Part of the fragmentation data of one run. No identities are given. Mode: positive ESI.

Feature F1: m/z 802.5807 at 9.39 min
95.0841[603]
165.1212[562]
173.1317[726]
177.0797[712]
271.1541[699]
273.1143[562]
296.3089[576]
336.2185[576]
338.2031[603]
411.2947[589]
429.1560[781]
463.2548[630]
505.2072[603]
522.3271[617]
525.3701[603]
559.4687[562]
576.3466[890]
628.4698[630]
634.8777[685]
643.4794[617]
663.4053[918]
677.3799[1000]

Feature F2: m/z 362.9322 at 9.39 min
107.0834[220]
121.1022[262]
135.1191[229]
141.1289[262]
145.0980[290]
150.1349[210]
154.1685[220]
157.1408[346]
158.9656[364]
170.1513[332]
177.1247[346]
191.1792[378]
226.9525[594]
233.2247[224]
257.2253[290]
275.2388[1000]
276.2404[533]
340.2596[257]
345.2007[248]
361.2040[234]
361.2431[374]
361.2733[523]

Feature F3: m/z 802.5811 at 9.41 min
153.0904[149]
165.0650[209]
173.0950[165]
226.9659[152]
258.2285[172]
273.1778[247]
285.2384[233]
309.2307[149]
363.3433[240]
397.1456[189]
416.3504[1000]
417.3499[290]
543.3309[233]
573.2513[159]
619.5403[165]
643.4487[196]
655.7022[176]
677.3943[162]
678.3962[226]
680.4249[152]
772.5807[213]
774.5458[152]

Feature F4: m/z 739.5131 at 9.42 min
188.1215[108]
229.1425[697]
230.1508[142]
275.2037[263]
285.2426[1000]
286.2455[334]
350.2421[130]
373.2641[103]
416.3508[191]
417.3516[210]
418.9874[114]
430.2740[138]
439.3447[529]
440.3502[171]
455.3410[129]
479.3741[384]
480.3712[200]
559.4330[384]
561.4501[103]
577.4476[120]
721.4944[191]
737.4897[125]

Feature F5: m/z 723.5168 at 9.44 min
149.1290[60]
159.1135[64]
211.2028[66]
231.2116[56]
257.1884[65]
259.2037[181]
276.2036[54]
285.2425[469]
333.2418[85]
334.2514[64]
349.2374[99]
416.3479[99]
559.4390[105]
561.4515[1000]
562.4534[309]
563.4570[100]
573.4458[63]
669.4709[87]
703.4704[67]
705.4833[86]
721.4004[59]
721.4801[187]

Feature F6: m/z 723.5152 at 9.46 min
119.1097[103]
135.0824[101]
229.2134[103]
241.1941[106]
257.1971[136]
259.2099[242]
275.2039[94]
285.2424[384]
286.2532[148]
333.2439[315]
334.2477[90]
416.3533[123]
429.2985[127]
479.3815[188]
559.4363[198]
561.4503[1000]
562.4503[327]
603.4636[88]
670.4778[80]
704.4827[107]
706.5110[104]
721.4827[198]

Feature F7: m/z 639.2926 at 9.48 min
285.2467[612]
286.2452[369]
422.2467[572]
423.2522[366]
451.2137[402]
452.2201[317]
465.2227[439]
466.2332[557]
479.3748[1000]
491.2109[299]
503.2442[664]
504.2451[487]
507.2748[483]
535.2715[786]
536.2715[745]
537.2482[288]
538.2523[295]
552.2701[801]
579.2567[823]
580.2681[303]
621.2693[439]
622.2726[351]

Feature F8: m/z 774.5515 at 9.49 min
247.1330[88]
285.2438[353]
333.2012[113]
425.1789[118]
447.2925[105]
465.2141[136]
469.2765[1000]
470.2785[99]
505.2379[82]
541.2944[145]
551.2818[80]
555.3145[112]
561.4456[79]
569.3234[87]
597.3655[99]
651.4091[142]
653.3852[937]
693.4174[760]
694.4230[115]
733.4479[950]
734.4576[137]
761.4753[310]

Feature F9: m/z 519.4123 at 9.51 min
105.0661[648]
135.1127[667]
143.0879[648]
148.0348[760]
158.9645[945]
211.2095[833]
217.1603[704]
236.1321[648]
275.1978[871]
285.2492[722]
291.2015[704]
293.2225[1000]
315.1647[685]
355.2189[667]
391.1071[685]
398.2997[648]
447.3243[908]
450.2964[667]
482.2766[704]
504.5664[908]
507.9071[667]
516.3594[630]

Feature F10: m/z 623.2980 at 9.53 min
340.3577[234]
421.2347[153]
422.2422[158]
485.2402[143]
487.2188[151]
499.2123[249]
500.2192[141]
503.2474[355]
504.2478[151]
508.2470[145]
513.2271[243]
531.2467[145]
535.2682[402]
536.2661[182]
545.2568[1000]
546.2527[529]
559.2228[143]
564.2723[334]
573.2483[402]
577.2809[274]
605.2771[421]
606.2809[261]

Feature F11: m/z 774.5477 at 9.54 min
211.2036[237]
226.9523[190]
285.2419[193]
287.1670[203]
373.1114[223]
425.1758[203]
440.3407[247]
453.0081[190]
469.2809[683]
470.2715[277]
497.1898[193]
541.2919[253]
561.4570[220]
617.4417[213]
651.4178[203]
653.3907[1000]
654.4009[230]
691.4506[183]
693.4133[653]
733.4581[590]
734.4473[250]
761.4796[200]

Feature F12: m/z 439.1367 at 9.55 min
87.0272[26]
109.0983[30]
132.9694[26]
168.0180[32]
177.1609[46]
182.9420[36]
184.9371[78]
195.1745[42]
211.2061[37]
229.0351[32]
235.1661[28]
236.1786[27]
260.0825[29]
269.2259[26]
275.2386[26]
277.1777[209]
278.1820[38]
333.2928[28]
362.3388[46]
434.0776[33]
437.1301[1000]
437.3207[33]

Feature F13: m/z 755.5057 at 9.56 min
201.0359[405]
227.0544[313]
239.1507[325]
285.2388[393]
301.0830[503]
347.2508[307]
349.2304[356]
351.2380[362]
367.2368[374]
373.1066[411]
385.1839[515]
386.1878[337]
395.2470[485]
457.1997[442]
469.2701[626]
470.2785[497]
528.2822[301]
541.2979[1000]
711.3765[399]
752.4937[601]
752.9970[429]
753.5082[411]

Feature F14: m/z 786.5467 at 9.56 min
71.9654[456]
145.0997[395]
159.1147[421]
226.9525[412]
248.1411[403]
285.2424[798]
311.2225[693]
340.2888[500]
343.1977[395]
362.9231[368]
432.3305[395]
563.2338[588]
565.2857[386]
610.5020[1000]
611.5042[517]
617.3943[386]
703.4043[447]
743.3560[395]
770.9626[500]
782.5073[675]
782.5949[491]
783.5206[412]

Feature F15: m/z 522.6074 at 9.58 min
177.1598[627]
207.1043[467]
242.1517[560]
259.0531[467]
269.1050[533]
270.3149[453]
351.2119[467]
353.2589[493]
409.2487[546]
429.0920[467]
437.1234[573]
443.2619[520]
475.3030[480]
479.2609[1000]
480.2667[893]
519.3515[360]
519.4400[667]
520.5746[587]

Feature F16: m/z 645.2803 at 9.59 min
95.0914[537]
143.0832[411]
194.1215[453]
226.9455[884]
275.1494[474]
317.2343[537]
350.8464[453]
353.1636[474]
430.9080[548]
453.2232[411]
517.2242[432]
541.2532[558]
569.2507[421]
579.2250[411]
585.2487[1000]
586.2597[737]
605.2630[411]
606.3367[432]
613.2280[432]
627.2505[432]
628.2571[674]
641.3099[505]

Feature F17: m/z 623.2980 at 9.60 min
407.2234[89]
422.2487[75]
459.2177[122]
476.2160[132]
485.2329[105]
486.2085[89]
503.2467[90]
504.2489[82]
513.2305[87]
535.2687[135]
536.2673[72]
545.2542[1000]
546.2568[469]
547.2537[112]
559.2375[67]
564.2667[133]
573.2465[469]
574.2519[417]
605.2747[686]
606.2787[286]
607.2739[101]
621.4272[67]

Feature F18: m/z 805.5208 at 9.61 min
185.0428[277]
225.0979[162]
301.1013[231]
374.1217[155]
385.1852[155]
416.3443[244]
455.1781[201]
469.2066[155]
470.2197[158]
497.3120[291]
498.7804[224]
551.2900[191]
552.2881[218]
554.3075[218]
567.3168[208]
667.3911[188]
672.3798[172]
759.4832[294]
802.5933[231]
803.5264[195]
803.5697[208]
805.5095[1000]

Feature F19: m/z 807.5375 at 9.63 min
226.9559[95]
315.0999[55]
333.2073[79]
374.1337[60]
416.3513[112]
495.2838[68]
496.2949[51]
497.3083[115]
498.3104[90]
567.3078[76]
591.3098[71]
592.3218[51]
634.3794[61]
637.3875[53]
678.4297[143]
680.4124[57]
695.4339[106]
710.4266[55]
787.4836[48]
788.5069[73]
803.5698[72]
805.5051[1000]

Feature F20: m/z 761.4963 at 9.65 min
183.0638[242]
226.9513[468]
315.1942[277]
363.1467[216]
363.2398[208]
379.3016[229]
387.2475[325]
391.2797[212]
395.2629[216]
418.0854[208]
469.2727[1000]
470.2781[381]
505.3826[433]
506.3849[268]
533.2712[368]
535.2917[208]
588.5214[403]
673.3223[221]
715.3438[485]
744.3925[221]
757.4872[338]
759.5275[247]

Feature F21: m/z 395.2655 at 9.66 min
105.0678[456]
122.0975[481]
135.0776[595]
142.1301[532]
167.0621[468]
184.8942[456]
185.1270[519]
199.0131[595]
222.0943[481]
239.0890[570]
271.0839[557]
285.2336[1000]
302.2536[443]
313.1566[443]
315.2274[456]
331.1838[456]
355.2517[532]
365.2357[456]
392.4179[532]

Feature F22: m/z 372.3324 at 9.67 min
105.0691[1000]
106.0719[307]
122.0962[333]
129.8550[233]
148.0795[293]
190.1251[567]
201.9693[247]
206.1573[240]
261.2534[260]
273.0306[320]
279.2643[240]
280.2704[380]
287.0314[287]
306.1380[274]
306.8872[240]
327.3530[247]
331.3261[247]
343.2529[240]
370.2608[280]
370.3038[180]

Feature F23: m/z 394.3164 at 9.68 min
135.1170[552]
167.0879[537]
170.9979[657]
181.9749[582]
246.8823[686]
281.1008[702]
332.2470[567]
357.1375[567]
392.2888[1000]

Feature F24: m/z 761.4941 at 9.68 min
109.0962[65]
187.0711[74]
216.9222[138]
259.2069[65]
311.2562[94]
315.1905[119]
344.1016[71]
349.2452[105]
392.2879[78]
393.2820[70]
394.0006[71]
394.3075[179]
395.3186[67]
469.2746[461]
470.2811[120]
533.2692[111]
535.2814[70]
560.4267[74]
730.4700[67]
757.5098[84]
757.5755[73]
761.4827[1000]

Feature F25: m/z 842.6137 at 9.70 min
246.0889[405]
362.9423[446]
406.2395[388]
407.0376[421]
430.9110[488]
457.3643[438]
473.3312[454]
492.8761[380]
497.3224[438]
514.2415[380]
518.3705[570]
545.2326[471]
563.2280[413]
564.2217[496]
602.0322[512]
603.4609[520]
697.5191[438]
761.4846[479]
779.4769[1000]
812.5938[537]
813.5916[421]
839.4624[463]

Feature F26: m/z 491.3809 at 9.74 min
111.1182[275]
120.1483[306]
149.0612[294]
151.1165[306]
158.9746[244]
169.0959[225]
249.1072[1000]
249.7999[250]
264.1076[381]
270.3152[281]
294.2254[288]
352.8073[288]
358.1999[244]
371.9236[350]
417.2690[237]
453.3389[338]
463.3437[256]
469.9692[256]
476.3811[275]
488.3730[306]
489.4082[275]
489.8101[237]

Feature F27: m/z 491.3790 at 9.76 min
136.0580[383]
149.0579[925]
150.0587[658]
158.9617[300]
242.2868[758]
249.1108[850]
250.1047[300]
288.9290[300]
315.1925[333]
319.2763[367]
358.2144[342]
415.7005[333]
435.6936[417]
453.3362[308]
454.3643[333]
463.1801[375]
465.7924[300]
488.3199[333]
489.2639[317]
489.3484[300]
489.4366[283]
491.3767[1000]

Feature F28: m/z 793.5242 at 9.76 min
211.2005[78]
301.0925[80]
306.8981[101]
320.8822[99]
361.2709[272]
459.4098[82]
481.2836[186]
520.9795[105]
583.3295[82]
609.3601[105]
615.4380[97]
666.4102[91]
705.3963[95]
705.4292[84]
706.4117[87]
726.3882[80]
747.2797[82]
776.4607[148]
789.4920[87]
791.4944[124]
791.5585[80]
793.5160[1000]

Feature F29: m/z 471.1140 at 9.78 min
55.0313[165]
116.0525[358]
156.1364[152]
163.0708[251]
172.1153[1000]
173.1179[218]
208.0738[189]
286.0783[296]
306.8876[173]
309.7008[161]
319.3225[169]
338.2494[173]
353.0648[177]
357.8265[177]
362.2716[169]
404.3152[161]
431.2102[177]
433.3040[197]
464.9681[156]
467.5424[156]
468.5428[391]
469.5355[206]

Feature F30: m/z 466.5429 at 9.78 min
128.9518[530]
157.1427[435]
169.0801[565]
172.1191[447]
205.1244[659]
214.2573[565]
242.2812[1000]
247.2424[424]
319.2265[435]
328.9290[435]
329.2359[483]
332.8212[400]
364.3543[647]
388.3640[459]
397.3227[459]
435.3033[447]
443.3588[424]
460.9255[483]

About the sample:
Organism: Cyanobacteria
Acquired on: maXis
Preparation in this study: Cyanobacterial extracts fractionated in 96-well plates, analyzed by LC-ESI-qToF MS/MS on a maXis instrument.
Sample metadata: method: LC-ESI-qToF MS/MS, maXis
Data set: Cyanobacteria
